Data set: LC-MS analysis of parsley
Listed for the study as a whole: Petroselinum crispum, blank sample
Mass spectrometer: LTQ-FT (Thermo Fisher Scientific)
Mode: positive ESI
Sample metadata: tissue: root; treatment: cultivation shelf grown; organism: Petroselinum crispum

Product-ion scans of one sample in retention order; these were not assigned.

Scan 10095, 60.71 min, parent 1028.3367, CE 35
intense (over 25%): 1011.4604, 1012.4944, 737.3202, 608.2952, 882.4459
moderate (5 to 25%): 736.3580, 900.3690, 607.2697, 883.3949, 738.3833, 901.3992, 538.3035, 532.2612, 539.2981, 967.6345, 609.2633, 936.2756, 954.3489

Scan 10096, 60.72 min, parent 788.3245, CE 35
intense (over 25%): 756.4177, 659.3855, 713.5053, 627.3792, 609.2742, 641.3499, 623.3882
moderate (5 to 25%): 431.2800, 770.3325, 591.3210, 577.3788, 681.4818, 738.4540, 463.2083, 263.0461, 313.3095, 449.3676, 281.0473

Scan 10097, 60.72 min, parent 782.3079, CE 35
intense (over 25%): 653.4059, 654.3867, 377.1725, 506.2902, 525.3482
moderate (5 to 25%): 764.4791, 359.2307, 302.2130, 765.5259, 526.4653, 277.1652, 507.2933, 635.3611, 274.2260, 578.2420
faint (up to 5%): 285.0128, 488.3773, 636.3906

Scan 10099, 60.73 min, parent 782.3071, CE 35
intense (over 25%): 653.3912, 525.4304
moderate (5 to 25%): 377.2458, 506.2907, 764.5092, 302.0766, 635.4219, 277.2561, 359.1570, 578.3681
faint (up to 5%): 509.4139, 707.4763, 274.1150, 285.1946, 488.2479, 491.3247

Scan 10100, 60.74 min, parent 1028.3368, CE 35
intense (over 25%): 1011.4341, 882.4438, 737.2925, 1012.4152
moderate (5 to 25%): 608.2797, 900.4202, 736.3219, 607.2766, 883.4807, 719.2905, 967.5376, 936.3215, 539.2173, 738.3453, 954.2644, 538.2622, 532.2206, 609.3698

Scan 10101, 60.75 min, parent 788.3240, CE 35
intense (over 25%): 756.3138, 659.3393, 713.4814, 627.3505, 609.2312, 641.2541, 431.3295
moderate (5 to 25%): 623.3641, 577.3792, 770.4290, 591.3760, 738.3610, 681.4510, 769.7205, 281.1757, 449.2479, 695.3383, 263.0909

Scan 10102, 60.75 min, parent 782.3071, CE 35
intense (over 25%): 653.4431, 654.4279, 377.1782, 525.3766, 506.2800
moderate (5 to 25%): 765.4415, 526.3584, 764.4936, 359.1713, 507.3070, 302.0655, 277.2562, 635.3247, 274.1530, 378.2394, 636.4169
faint (up to 5%): 509.3753, 285.1309

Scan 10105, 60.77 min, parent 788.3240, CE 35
intense (over 25%): 756.3342, 659.2906, 713.5446, 627.4724, 609.2833, 623.4283, 641.3790, 431.2313
moderate (5 to 25%): 577.3459, 770.3867, 681.3770, 591.4023, 738.3873, 463.2736, 281.1448, 263.1643, 311.1663
faint (up to 5%): 449.3257

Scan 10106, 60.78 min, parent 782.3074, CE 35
intense (over 25%): 653.3802, 654.4285, 525.3443, 377.1709
moderate (5 to 25%): 506.2698, 764.4506, 526.3780, 765.3949, 359.1719, 302.1002, 277.2079, 274.1160, 507.3473, 578.2916, 635.3965, 378.2168, 509.3329, 285.1625

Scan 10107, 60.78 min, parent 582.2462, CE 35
intense (over 25%): 564.3994, 435.3738, 507.2656
moderate (5 to 25%): 453.2338, 563.6693, 489.2690, 306.0577, 324.1911, 538.2369, 308.2341, 275.3229
faint (up to 5%): 434.7574, 546.4245, 221.1884, 177.0066, 231.2091, 257.1130, 537.6154

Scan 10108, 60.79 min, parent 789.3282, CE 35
intense (over 25%): 659.2960, 756.3610, 757.3354, 627.3109, 660.3917, 713.4215, 714.3857, 609.3537, 628.3705, 641.2636, 431.2666, 610.3558, 642.3728, 432.2762, 623.3549
moderate (5 to 25%): 624.4351, 771.4294, 578.3066

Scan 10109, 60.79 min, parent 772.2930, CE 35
intense (over 25%): 625.3455, 643.3481, 754.3868, 740.3456, 611.3631, 642.3066, 736.1699
moderate (5 to 25%): 753.5703, 610.2985, 697.4892, 447.2402, 565.5356, 739.2533, 607.4643, 686.2666, 593.3868
faint (up to 5%): 718.2820, 589.2184
